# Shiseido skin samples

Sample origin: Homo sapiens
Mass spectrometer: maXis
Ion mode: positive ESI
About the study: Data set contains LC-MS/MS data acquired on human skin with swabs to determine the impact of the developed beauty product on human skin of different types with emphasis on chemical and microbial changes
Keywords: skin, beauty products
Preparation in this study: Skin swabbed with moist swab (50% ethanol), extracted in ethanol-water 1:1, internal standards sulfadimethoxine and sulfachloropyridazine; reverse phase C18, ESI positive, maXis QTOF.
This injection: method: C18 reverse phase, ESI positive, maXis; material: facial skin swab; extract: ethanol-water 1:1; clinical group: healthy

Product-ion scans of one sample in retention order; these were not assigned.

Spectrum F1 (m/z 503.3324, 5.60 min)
Mz 103.078 Int 756
Mz 117.090 Int 861
Mz 118.091 Int 673
Mz 129.055 Int 701
Mz 136.918 Int 617
Mz 191.129 Int 687
Mz 236.179 Int 652
Mz 275.149 Int 590
Mz 281.892 Int 736
Mz 321.170 Int 909
Mz 331.320 Int 701
Mz 336.858 Int 632
Mz 350.885 Int 791
Mz 363.291 Int 715
Mz 391.345 Int 701
Mz 400.847 Int 972
Mz 420.836 Int 680
Mz 423.857 Int 680
Mz 425.096 Int 652
Mz 439.279 Int 659
Mz 491.243 Int 722
Mz 501.768 Int 999

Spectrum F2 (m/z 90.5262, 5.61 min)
Mz 81.523 Int 356
Mz 88.023 Int 999

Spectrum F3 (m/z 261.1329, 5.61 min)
Mz 123.120 Int 69
Mz 175.936 Int 105
Mz 203.911 Int 86
Mz 217.072 Int 68
Mz 221.052 Int 66
Mz 222.916 Int 54
Mz 226.942 Int 44
Mz 230.931 Int 91
Mz 245.160 Int 122
Mz 259.163 Int 80
Mz 259.275 Int 49
Mz 261.133 Int 999

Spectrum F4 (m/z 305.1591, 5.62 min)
Mz 105.917 Int 25
Mz 169.067 Int 129
Mz 246.144 Int 114
Mz 249.898 Int 76
Mz 255.893 Int 143
Mz 256.092 Int 78
Mz 259.088 Int 84
Mz 263.905 Int 84
Mz 264.110 Int 82
Mz 264.168 Int 144
Mz 276.917 Int 111
Mz 278.966 Int 92
Mz 285.294 Int 19
Mz 288.205 Int 99
Mz 296.145 Int 157
Mz 301.181 Int 89
Mz 305.156 Int 999

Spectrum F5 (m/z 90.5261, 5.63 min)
Mz 79.018 Int 679
Mz 83.594 Int 46
Mz 88.023 Int 999
Mz 88.530 Int 276

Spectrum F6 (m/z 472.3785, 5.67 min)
Mz 161.120 Int 487
Mz 175.135 Int 219
Mz 191.123 Int 228
Mz 196.140 Int 216
Mz 218.100 Int 518
Mz 233.086 Int 239
Mz 243.153 Int 370
Mz 261.129 Int 259
Mz 268.195 Int 250
Mz 294.340 Int 250
Mz 303.130 Int 487
Mz 323.321 Int 230
Mz 325.171 Int 219
Mz 326.324 Int 213
Mz 387.234 Int 276
Mz 392.822 Int 387
Mz 420.990 Int 293
Mz 427.825 Int 253
Mz 446.853 Int 359
Mz 454.362 Int 253
Mz 456.251 Int 276
Mz 472.378 Int 999

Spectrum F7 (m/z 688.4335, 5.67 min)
Mz 103.081 Int 61
Mz 147.102 Int 101
Mz 277.103 Int 60
Mz 325.808 Int 73
Mz 342.714 Int 86
Mz 345.863 Int 62
Mz 379.885 Int 84
Mz 389.881 Int 96
Mz 400.319 Int 91
Mz 428.849 Int 107
Mz 439.899 Int 64
Mz 456.321 Int 65
Mz 476.835 Int 80
Mz 506.305 Int 80
Mz 515.864 Int 67
Mz 523.762 Int 70
Mz 550.985 Int 61
Mz 558.223 Int 69
Mz 567.386 Int 72
Mz 582.838 Int 58
Mz 686.418 Int 79
Mz 688.425 Int 999

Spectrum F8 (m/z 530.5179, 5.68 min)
Mz 101.056 Int 342
Mz 157.106 Int 298
Mz 171.111 Int 314
Mz 193.940 Int 273
Mz 346.860 Int 289
Mz 393.824 Int 282
Mz 396.830 Int 311
Mz 397.350 Int 301
Mz 399.857 Int 339
Mz 425.818 Int 301
Mz 432.988 Int 327
Mz 438.834 Int 282
Mz 498.497 Int 609
Mz 498.990 Int 273
Mz 502.776 Int 355
Mz 507.501 Int 999
Mz 508.495 Int 333
Mz 508.816 Int 276
Mz 516.504 Int 263
Mz 518.842 Int 289
Mz 521.781 Int 336
Mz 528.371 Int 304

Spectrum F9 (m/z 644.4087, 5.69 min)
Mz 89.062 Int 59
Mz 145.091 Int 57
Mz 161.121 Int 70
Mz 175.132 Int 47
Mz 177.110 Int 51
Mz 233.177 Int 81
Mz 373.207 Int 62
Mz 391.410 Int 79
Mz 405.857 Int 50
Mz 428.383 Int 49
Mz 440.227 Int 46
Mz 466.168 Int 55
Mz 474.663 Int 49
Mz 479.257 Int 54
Mz 525.050 Int 77
Mz 554.711 Int 51
Mz 559.296 Int 55
Mz 598.328 Int 50
Mz 604.101 Int 71
Mz 641.389 Int 60
Mz 641.927 Int 57
Mz 644.401 Int 999

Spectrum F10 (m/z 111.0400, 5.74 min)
Mz 78.000 Int 257
Mz 79.019 Int 323
Mz 87.003 Int 209
Mz 88.007 Int 250
Mz 88.024 Int 683
Mz 97.027 Int 999
Mz 98.021 Int 215
Mz 100.034 Int 64
Mz 106.037 Int 176

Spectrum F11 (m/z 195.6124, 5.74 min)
Mz 144.941 Int 58
Mz 149.001 Int 87
Mz 154.085 Int 100
Mz 158.974 Int 82
Mz 167.945 Int 178
Mz 168.075 Int 107
Mz 170.960 Int 179
Mz 175.953 Int 170
Mz 176.980 Int 999
Mz 179.103 Int 105
Mz 184.958 Int 362
Mz 185.102 Int 139

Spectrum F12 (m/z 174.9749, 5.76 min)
Mz 116.966 Int 79
Mz 137.100 Int 72
Mz 156.973 Int 149
Mz 157.007 Int 68
Mz 163.949 Int 123
Mz 171.979 Int 95
Mz 174.978 Int 999

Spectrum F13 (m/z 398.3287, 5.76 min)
Mz 101.069 Int 115
Mz 111.081 Int 145
Mz 159.076 Int 165
Mz 174.999 Int 72
Mz 187.902 Int 87
Mz 224.923 Int 83
Mz 252.956 Int 75
Mz 261.124 Int 122
Mz 262.920 Int 101
Mz 263.078 Int 75
Mz 269.175 Int 93
Mz 271.921 Int 96
Mz 274.153 Int 121
Mz 281.248 Int 101
Mz 283.892 Int 176
Mz 284.893 Int 100
Mz 295.159 Int 176
Mz 302.167 Int 86
Mz 383.288 Int 102
Mz 384.293 Int 80
Mz 389.856 Int 83
Mz 398.328 Int 999

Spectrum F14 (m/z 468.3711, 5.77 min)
Mz 95.085 Int 183
Mz 112.112 Int 223
Mz 135.121 Int 161
Mz 140.107 Int 148
Mz 169.085 Int 164
Mz 207.052 Int 178
Mz 214.144 Int 267
Mz 233.071 Int 159
Mz 251.109 Int 165
Mz 269.922 Int 199
Mz 305.867 Int 151
Mz 310.682 Int 193
Mz 324.350 Int 140
Mz 340.402 Int 140
Mz 340.891 Int 214
Mz 370.371 Int 169
Mz 395.840 Int 159
Mz 429.857 Int 145
Mz 434.759 Int 159
Mz 451.821 Int 140
Mz 455.978 Int 148
Mz 468.368 Int 999

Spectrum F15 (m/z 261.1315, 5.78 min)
Mz 117.106 Int 17
Mz 184.095 Int 37
Mz 193.887 Int 111
Mz 193.946 Int 83
Mz 204.082 Int 82
Mz 211.898 Int 96
Mz 221.107 Int 102
Mz 243.159 Int 74
Mz 248.939 Int 71
Mz 252.927 Int 98
Mz 253.126 Int 16
Mz 259.225 Int 44
Mz 261.130 Int 999

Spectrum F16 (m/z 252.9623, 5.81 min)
Mz 185.903 Int 88
Mz 198.927 Int 230
Mz 202.962 Int 52
Mz 213.921 Int 64
Mz 216.930 Int 66
Mz 216.947 Int 86
Mz 218.943 Int 73
Mz 226.066 Int 72
Mz 231.003 Int 67
Mz 231.094 Int 54
Mz 232.933 Int 207
Mz 234.033 Int 97
Mz 234.081 Int 107
Mz 234.952 Int 999
Mz 235.129 Int 43
Mz 235.173 Int 64
Mz 235.198 Int 88
Mz 235.954 Int 85
Mz 236.958 Int 158
Mz 239.943 Int 94

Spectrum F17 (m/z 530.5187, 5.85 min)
Mz 117.094 Int 744
Mz 168.127 Int 664
Mz 203.114 Int 550
Mz 227.203 Int 536
Mz 235.901 Int 597
Mz 245.153 Int 557
Mz 273.841 Int 838
Mz 292.127 Int 637
Mz 321.125 Int 550
Mz 324.929 Int 590
Mz 342.823 Int 818
Mz 352.891 Int 778
Mz 353.663 Int 738
Mz 358.900 Int 758
Mz 371.856 Int 650
Mz 435.841 Int 717
Mz 470.824 Int 778
Mz 489.799 Int 731
Mz 498.984 Int 543
Mz 507.496 Int 999
Mz 519.004 Int 738
Mz 528.639 Int 617

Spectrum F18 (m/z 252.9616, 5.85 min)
Mz 120.906 Int 86
Mz 152.117 Int 102
Mz 174.898 Int 101
Mz 176.903 Int 94
Mz 188.975 Int 135
Mz 193.946 Int 222
Mz 194.912 Int 120
Mz 197.910 Int 105
Mz 216.943 Int 218
Mz 217.197 Int 103
Mz 219.217 Int 79
Mz 222.946 Int 96
Mz 223.923 Int 129
Mz 232.933 Int 92
Mz 234.950 Int 999
Mz 235.003 Int 116
Mz 236.965 Int 230
Mz 237.228 Int 107
Mz 242.302 Int 131
Mz 242.916 Int 115
Mz 250.938 Int 135
Mz 252.963 Int 530

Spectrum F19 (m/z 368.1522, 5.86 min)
Mz 211.956 Int 513
Mz 215.924 Int 270
Mz 225.156 Int 801
Mz 225.859 Int 280
Mz 242.852 Int 238
Mz 255.871 Int 235
Mz 257.129 Int 249
Mz 259.158 Int 362
Mz 261.176 Int 531
Mz 269.181 Int 286
Mz 277.176 Int 280
Mz 287.188 Int 489
Mz 288.189 Int 288
Mz 305.191 Int 441
Mz 308.904 Int 249
Mz 318.891 Int 246
Mz 321.121 Int 455
Mz 323.207 Int 328
Mz 349.134 Int 999
Mz 365.838 Int 238
Mz 366.232 Int 246
Mz 368.151 Int 428

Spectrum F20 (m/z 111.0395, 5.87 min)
Mz 78.913 Int 67
Mz 79.002 Int 126
Mz 79.019 Int 381
Mz 79.112 Int 99
Mz 87.003 Int 286
Mz 88.025 Int 999
Mz 90.019 Int 124
Mz 96.015 Int 130
Mz 97.030 Int 415
Mz 100.014 Int 137
Mz 100.034 Int 407
Mz 100.890 Int 39
Mz 109.037 Int 246

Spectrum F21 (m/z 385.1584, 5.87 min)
Mz 84.043 Int 176
Mz 101.068 Int 202
Mz 129.067 Int 356
Mz 130.050 Int 206
Mz 185.155 Int 201
Mz 248.286 Int 212
Mz 269.184 Int 178
Mz 284.865 Int 259
Mz 287.193 Int 496
Mz 305.202 Int 322
Mz 309.265 Int 195
Mz 332.848 Int 214
Mz 350.168 Int 172
Mz 352.162 Int 235
Mz 353.270 Int 189
Mz 367.151 Int 626
Mz 368.148 Int 329
Mz 368.882 Int 458
Mz 375.024 Int 252
Mz 383.200 Int 184
Mz 383.290 Int 250
Mz 385.159 Int 999

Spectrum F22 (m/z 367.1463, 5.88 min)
Mz 211.957 Int 215
Mz 241.163 Int 319
Mz 245.075 Int 314
Mz 247.092 Int 286
Mz 256.825 Int 369
Mz 260.167 Int 198
Mz 261.173 Int 305
Mz 261.840 Int 363
Mz 269.086 Int 201
Mz 274.852 Int 239
Mz 277.105 Int 333
Mz 285.939 Int 253
Mz 287.190 Int 198
Mz 293.217 Int 234
Mz 305.199 Int 597
Mz 310.183 Int 264
Mz 314.840 Int 228
Mz 323.834 Int 275
Mz 350.724 Int 292
Mz 351.138 Int 278
Mz 357.873 Int 336
Mz 367.145 Int 999

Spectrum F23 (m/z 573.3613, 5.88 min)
Mz 99.079 Int 53
Mz 161.115 Int 61
Mz 222.148 Int 58
Mz 226.891 Int 63
Mz 249.155 Int 51
Mz 285.131 Int 56
Mz 291.157 Int 62
Mz 348.046 Int 77
Mz 375.202 Int 53
Mz 376.892 Int 77
Mz 383.286 Int 56
Mz 383.821 Int 78
Mz 399.362 Int 69
Mz 419.832 Int 49
Mz 451.825 Int 51
Mz 463.260 Int 50
Mz 476.305 Int 78
Mz 507.295 Int 61
Mz 507.756 Int 54
Mz 529.803 Int 68
Mz 546.183 Int 56
Mz 573.358 Int 999

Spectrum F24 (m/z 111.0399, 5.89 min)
Mz 78.967 Int 175
Mz 79.019 Int 687
Mz 87.004 Int 396
Mz 88.023 Int 739
Mz 91.025 Int 365
Mz 92.985 Int 89
Mz 95.990 Int 24
Mz 97.028 Int 999
Mz 99.025 Int 138
Mz 100.011 Int 130
Mz 100.035 Int 280
Mz 109.038 Int 145

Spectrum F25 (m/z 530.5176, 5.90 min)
Mz 320.917 Int 276
Mz 368.715 Int 276
Mz 392.185 Int 266
Mz 398.853 Int 273
Mz 399.226 Int 246
Mz 404.197 Int 300
Mz 406.865 Int 293
Mz 408.803 Int 399
Mz 428.962 Int 250
Mz 429.346 Int 240
Mz 444.051 Int 280
Mz 460.136 Int 376
Mz 477.509 Int 310
Mz 483.909 Int 350
Mz 485.778 Int 409
Mz 496.153 Int 479
Mz 497.313 Int 273
Mz 498.493 Int 573
Mz 507.498 Int 999
Mz 507.997 Int 366
Mz 528.349 Int 216
Mz 528.639 Int 339

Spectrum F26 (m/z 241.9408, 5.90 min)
Mz 110.102 Int 87
Mz 163.961 Int 143
Mz 176.030 Int 634
Mz 182.125 Int 563
Mz 182.937 Int 658
Mz 212.918 Int 904
Mz 214.926 Int 999
Mz 223.925 Int 824
Mz 226.141 Int 270
Mz 230.922 Int 737

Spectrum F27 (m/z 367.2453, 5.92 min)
Mz 129.071 Int 282
Mz 261.163 Int 184
Mz 271.926 Int 211
Mz 280.931 Int 115
Mz 305.218 Int 152
Mz 308.368 Int 260
Mz 308.906 Int 201
Mz 310.830 Int 190
Mz 313.350 Int 156
Mz 318.154 Int 145
Mz 321.128 Int 207
Mz 321.900 Int 147
Mz 327.140 Int 152
Mz 327.878 Int 252
Mz 344.932 Int 190
Mz 348.861 Int 320
Mz 352.785 Int 107
Mz 357.116 Int 213
Mz 365.013 Int 143
Mz 365.138 Int 254
Mz 365.235 Int 179
Mz 367.248 Int 999

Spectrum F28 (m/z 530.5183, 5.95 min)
Mz 131.107 Int 358
Mz 133.089 Int 437
Mz 189.217 Int 433
Mz 196.926 Int 337
Mz 232.935 Int 500
Mz 262.922 Int 400
Mz 291.954 Int 575
Mz 309.182 Int 379
Mz 339.866 Int 470
Mz 391.943 Int 433
Mz 396.879 Int 458
Mz 428.835 Int 475
Mz 436.953 Int 654
Mz 452.782 Int 425
Mz 463.321 Int 341
Mz 466.779 Int 579
Mz 495.178 Int 545
Mz 498.494 Int 999
Mz 509.986 Int 341
Mz 512.833 Int 337
Mz 516.621 Int 387
Mz 528.422 Int 358

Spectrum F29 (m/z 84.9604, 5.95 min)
Mz 84.060 Int 297
Mz 84.959 Int 999
Mz 84.985 Int 50

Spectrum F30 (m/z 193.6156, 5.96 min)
Mz 81.070 Int 412
Mz 81.103 Int 47
Mz 89.059 Int 161
Mz 109.114 Int 165
Mz 123.124 Int 161
Mz 131.001 Int 332
Mz 149.012 Int 201
Mz 158.972 Int 193
Mz 167.024 Int 506
Mz 174.980 Int 424
Mz 176.980 Int 999
Mz 177.007 Int 142
Mz 182.120 Int 230
Mz 191.031 Int 201
Mz 191.111 Int 199

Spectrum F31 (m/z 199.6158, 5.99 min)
Mz 95.085 Int 285
Mz 96.936 Int 229
Mz 109.102 Int 151
Mz 111.078 Int 219
Mz 112.989 Int 221
Mz 113.103 Int 198
Mz 122.102 Int 198
Mz 123.118 Int 417
Mz 123.147 Int 226
Mz 131.001 Int 328
Mz 135.122 Int 155
Mz 139.942 Int 217
Mz 149.016 Int 306
Mz 162.043 Int 174
Mz 167.022 Int 999
Mz 175.960 Int 181
Mz 178.073 Int 283
Mz 179.103 Int 431
Mz 188.106 Int 335
Mz 191.185 Int 370
Mz 191.937 Int 273
Mz 192.183 Int 198

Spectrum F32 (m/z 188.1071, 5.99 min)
Mz 121.106 Int 338
Mz 123.044 Int 308
Mz 130.997 Int 410
Mz 141.127 Int 437
Mz 149.011 Int 509
Mz 149.040 Int 163
Mz 152.949 Int 285
Mz 167.022 Int 999
Mz 170.961 Int 243
Mz 179.104 Int 110
Mz 179.185 Int 273
Mz 184.956 Int 198

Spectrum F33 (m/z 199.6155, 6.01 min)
Mz 95.089 Int 210
Mz 107.088 Int 284
Mz 109.130 Int 176
Mz 111.082 Int 337
Mz 121.101 Int 232
Mz 123.113 Int 150
Mz 127.115 Int 170
Mz 132.045 Int 187
Mz 133.033 Int 155
Mz 149.015 Int 503
Mz 150.137 Int 153
Mz 154.079 Int 215
Mz 163.160 Int 144
Mz 167.021 Int 447
Mz 170.099 Int 245
Mz 179.099 Int 382
Mz 188.105 Int 999
Mz 191.035 Int 150
Mz 191.176 Int 550
Mz 191.939 Int 251
Mz 197.093 Int 133
Mz 197.119 Int 236

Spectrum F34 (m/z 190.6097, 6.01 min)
Mz 75.969 Int 70
Mz 111.083 Int 695
Mz 119.002 Int 285
Mz 121.110 Int 328
Mz 125.985 Int 324
Mz 130.999 Int 507
Mz 135.116 Int 679
Mz 141.126 Int 277
Mz 149.009 Int 999
Mz 167.021 Int 632
Mz 170.012 Int 269
Mz 179.102 Int 297
Mz 188.105 Int 601

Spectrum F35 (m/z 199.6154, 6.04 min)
Mz 109.930 Int 85
Mz 130.999 Int 653
Mz 132.006 Int 246
Mz 163.151 Int 388
Mz 167.023 Int 379
Mz 170.089 Int 284
Mz 182.980 Int 497
Mz 188.110 Int 999
Mz 197.113 Int 478

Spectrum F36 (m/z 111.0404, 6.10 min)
Mz 79.018 Int 771
Mz 88.024 Int 204
Mz 89.019 Int 167
Mz 97.030 Int 999
Mz 106.033 Int 416
Mz 109.094 Int 143

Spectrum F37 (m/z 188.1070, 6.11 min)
Mz 134.057 Int 603
Mz 134.946 Int 999
Mz 146.980 Int 358
Mz 162.950 Int 289
Mz 167.027 Int 446
Mz 170.967 Int 842
Mz 171.091 Int 151

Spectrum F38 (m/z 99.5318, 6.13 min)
Mz 79.018 Int 234
Mz 82.016 Int 56
Mz 87.007 Int 31
Mz 88.022 Int 999
Mz 91.027 Int 152
Mz 97.027 Int 656

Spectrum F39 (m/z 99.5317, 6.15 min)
Mz 79.018 Int 198
Mz 82.047 Int 136
Mz 83.085 Int 102
Mz 88.023 Int 999
Mz 88.048 Int 32
Mz 97.031 Int 338

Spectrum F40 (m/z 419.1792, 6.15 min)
Mz 195.066 Int 50
Mz 206.875 Int 57
Mz 222.985 Int 72
Mz 229.081 Int 47
Mz 251.088 Int 51
Mz 259.001 Int 140
Mz 264.108 Int 54
Mz 274.981 Int 48
Mz 289.330 Int 52
Mz 314.891 Int 73
Mz 333.809 Int 60
Mz 337.384 Int 65
Mz 341.267 Int 283
Mz 342.288 Int 54
Mz 365.143 Int 52
Mz 383.154 Int 164
Mz 383.878 Int 64
Mz 401.169 Int 141
Mz 401.424 Int 59
Mz 405.352 Int 54
Mz 407.216 Int 50
Mz 419.177 Int 999

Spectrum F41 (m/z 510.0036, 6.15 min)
Mz 117.091 Int 306
Mz 199.128 Int 324
Mz 227.211 Int 303
Mz 250.035 Int 324
Mz 279.236 Int 231
Mz 310.328 Int 223
Mz 342.901 Int 288
Mz 361.799 Int 272
Mz 375.900 Int 252
Mz 394.825 Int 247
Mz 421.775 Int 223
Mz 443.784 Int 252
Mz 448.318 Int 380
Mz 448.660 Int 262
Mz 452.000 Int 270
Mz 476.933 Int 254
Mz 485.954 Int 280
Mz 490.256 Int 241
Mz 492.684 Int 249
Mz 498.500 Int 360
Mz 507.499 Int 999
Mz 507.985 Int 403

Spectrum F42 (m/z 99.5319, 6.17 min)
Mz 79.020 Int 121
Mz 88.023 Int 999
Mz 96.009 Int 134
Mz 97.030 Int 648

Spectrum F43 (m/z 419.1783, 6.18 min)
Mz 222.970 Int 62
Mz 239.887 Int 71
Mz 242.901 Int 60
Mz 252.122 Int 58
Mz 277.010 Int 110
Mz 279.120 Int 79
Mz 287.355 Int 54
Mz 309.007 Int 64
Mz 330.983 Int 58
Mz 341.271 Int 59
Mz 342.275 Int 52
Mz 365.141 Int 135
Mz 372.352 Int 85
Mz 376.131 Int 85
Mz 382.868 Int 63
Mz 383.158 Int 101
Mz 384.163 Int 57
Mz 401.169 Int 79
Mz 402.169 Int 90
Mz 408.042 Int 67
Mz 410.189 Int 62
Mz 419.180 Int 999

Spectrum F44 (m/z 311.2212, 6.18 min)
Mz 140.100 Int 117
Mz 214.930 Int 636
Mz 223.136 Int 519
Mz 233.219 Int 538
Mz 239.138 Int 370
Mz 247.862 Int 331
Mz 283.895 Int 999
Mz 291.113 Int 240
Mz 292.181 Int 175
Mz 292.899 Int 461
Mz 298.063 Int 882
Mz 300.351 Int 175
Mz 301.201 Int 273

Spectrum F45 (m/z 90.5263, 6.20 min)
Mz 79.017 Int 494
Mz 88.025 Int 999

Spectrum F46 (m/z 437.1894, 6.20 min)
Mz 131.091 Int 149
Mz 189.176 Int 125
Mz 203.950 Int 154
Mz 222.969 Int 161
Mz 240.990 Int 129
Mz 287.185 Int 135
Mz 326.155 Int 158
Mz 338.897 Int 160
Mz 349.902 Int 132
Mz 349.948 Int 128
Mz 365.154 Int 150
Mz 383.163 Int 216
Mz 398.856 Int 172
Mz 401.174 Int 255
Mz 405.187 Int 161
Mz 407.162 Int 149
Mz 415.013 Int 224
Mz 419.182 Int 757
Mz 420.173 Int 244
Mz 421.176 Int 186
Mz 435.219 Int 128
Mz 437.187 Int 999

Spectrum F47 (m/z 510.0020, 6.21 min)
Mz 150.965 Int 245
Mz 177.112 Int 162
Mz 227.195 Int 531
Mz 229.917 Int 190
Mz 247.932 Int 224
Mz 257.148 Int 164
Mz 315.371 Int 186
Mz 329.240 Int 205
Mz 329.899 Int 250
Mz 333.181 Int 179
Mz 368.802 Int 175
Mz 372.878 Int 190
Mz 395.485 Int 361
Mz 411.200 Int 164
Mz 419.183 Int 164
Mz 422.132 Int 164
Mz 445.799 Int 211
Mz 461.162 Int 203
Mz 493.308 Int 182
Mz 498.486 Int 233
Mz 507.496 Int 999
Mz 508.319 Int 209

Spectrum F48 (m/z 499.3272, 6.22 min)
Mz 89.062 Int 47
Mz 111.007 Int 55
Mz 133.086 Int 73
Mz 171.009 Int 42
Mz 177.097 Int 46
Mz 207.047 Int 53
Mz 227.202 Int 43
Mz 237.140 Int 48
Mz 276.176 Int 63
Mz 287.173 Int 42
Mz 375.191 Int 40
Mz 377.230 Int 40
Mz 400.352 Int 47
Mz 425.276 Int 38
Mz 436.010 Int 52
Mz 450.820 Int 61
Mz 452.731 Int 38
Mz 454.348 Int 53
Mz 497.112 Int 44
Mz 497.312 Int 125
Mz 497.804 Int 161
Mz 499.323 Int 999

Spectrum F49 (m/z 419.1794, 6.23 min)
Mz 238.932 Int 158
Mz 240.925 Int 201
Mz 241.208 Int 156
Mz 263.159 Int 144
Mz 302.872 Int 190
Mz 312.167 Int 233
Mz 323.876 Int 146
Mz 339.852 Int 158
Mz 344.895 Int 199
Mz 346.853 Int 205
Mz 355.174 Int 152
Mz 359.860 Int 174
Mz 365.142 Int 237
Mz 372.305 Int 164
Mz 375.253 Int 180
Mz 383.144 Int 203
Mz 394.209 Int 191
Mz 398.876 Int 209
Mz 401.168 Int 648
Mz 403.160 Int 148
Mz 404.229 Int 239
Mz 419.178 Int 999

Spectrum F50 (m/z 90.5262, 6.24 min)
Mz 77.701 Int 29
Mz 79.017 Int 242
Mz 82.753 Int 44
Mz 88.023 Int 999
Mz 90.524 Int 178

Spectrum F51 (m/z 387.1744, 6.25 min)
Mz 130.046 Int 158
Mz 172.947 Int 152
Mz 190.954 Int 703
Mz 208.966 Int 236
Mz 268.900 Int 173
Mz 270.084 Int 138
Mz 270.928 Int 163
Mz 314.848 Int 212
Mz 320.123 Int 138
Mz 332.861 Int 212
Mz 350.871 Int 249
Mz 351.155 Int 246
Mz 365.006 Int 183
Mz 367.269 Int 168
Mz 368.874 Int 226
Mz 369.159 Int 936
Mz 370.164 Int 261
Mz 376.005 Int 253
Mz 376.794 Int 148
Mz 380.204 Int 133
Mz 384.978 Int 148
Mz 387.172 Int 999

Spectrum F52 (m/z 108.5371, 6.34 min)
Mz 81.520 Int 205
Mz 88.023 Int 433
Mz 88.523 Int 328
Mz 90.526 Int 200
Mz 94.632 Int 103
Mz 97.031 Int 352
Mz 98.514 Int 999
Mz 99.531 Int 966

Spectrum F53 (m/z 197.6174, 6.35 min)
Mz 85.099 Int 50
Mz 98.976 Int 183
Mz 111.127 Int 245
Mz 115.060 Int 34
Mz 123.037 Int 284
Mz 130.994 Int 131
Mz 132.006 Int 161
Mz 139.089 Int 183
Mz 141.130 Int 140
Mz 149.012 Int 999
Mz 149.128 Int 37
Mz 153.007 Int 254
Mz 167.023 Int 687
Mz 186.108 Int 401
Mz 195.110 Int 256
Mz 195.915 Int 226

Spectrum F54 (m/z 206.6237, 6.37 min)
Mz 125.986 Int 279
Mz 135.116 Int 250
Mz 143.999 Int 365
Mz 149.014 Int 250
Mz 162.007 Int 999
Mz 167.027 Int 199
Mz 170.964 Int 153
Mz 186.111 Int 298
Mz 193.959 Int 333
Mz 195.113 Int 271
Mz 195.244 Int 234
Mz 205.038 Int 148

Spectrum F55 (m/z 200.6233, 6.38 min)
Mz 94.063 Int 172
Mz 104.996 Int 147
Mz 109.105 Int 589
Mz 140.085 Int 147
Mz 167.020 Int 999
Mz 172.094 Int 508
Mz 182.982 Int 983
Mz 197.023 Int 556

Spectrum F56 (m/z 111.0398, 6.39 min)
Mz 74.979 Int 422
Mz 79.017 Int 999
Mz 88.024 Int 863
Mz 97.031 Int 452
Mz 100.034 Int 638

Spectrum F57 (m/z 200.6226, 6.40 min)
Mz 85.101 Int 183
Mz 132.006 Int 239
Mz 149.011 Int 858
Mz 151.011 Int 159
Mz 165.923 Int 119
Mz 165.971 Int 166
Mz 167.022 Int 999
Mz 168.830 Int 35
Mz 174.059 Int 110
Mz 177.983 Int 139
Mz 185.036 Int 230
Mz 195.075 Int 201

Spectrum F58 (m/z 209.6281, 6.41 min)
Mz 95.082 Int 98
Mz 99.009 Int 133
Mz 100.989 Int 96
Mz 109.101 Int 104
Mz 112.990 Int 128
Mz 119.001 Int 89
Mz 131.002 Int 307
Mz 149.012 Int 999
Mz 153.106 Int 22
Mz 165.921 Int 82
Mz 167.024 Int 613
Mz 172.032 Int 133
Mz 173.130 Int 78
Mz 174.054 Int 91
Mz 175.965 Int 139
Mz 179.019 Int 30
Mz 185.004 Int 78
Mz 185.037 Int 87
Mz 189.118 Int 117

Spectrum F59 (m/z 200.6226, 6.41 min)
Mz 123.117 Int 124
Mz 131.000 Int 183
Mz 149.008 Int 235
Mz 167.022 Int 999
Mz 167.103 Int 145
Mz 168.021 Int 209
Mz 172.029 Int 96
Mz 176.984 Int 106
Mz 180.103 Int 118
Mz 180.182 Int 26
Mz 185.030 Int 94
Mz 189.115 Int 135
Mz 190.041 Int 106
Mz 195.000 Int 88
Mz 198.114 Int 277

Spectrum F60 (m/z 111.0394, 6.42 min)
Mz 87.004 Int 279
Mz 88.021 Int 999
Mz 97.029 Int 733
Mz 100.035 Int 387
Mz 100.061 Int 71
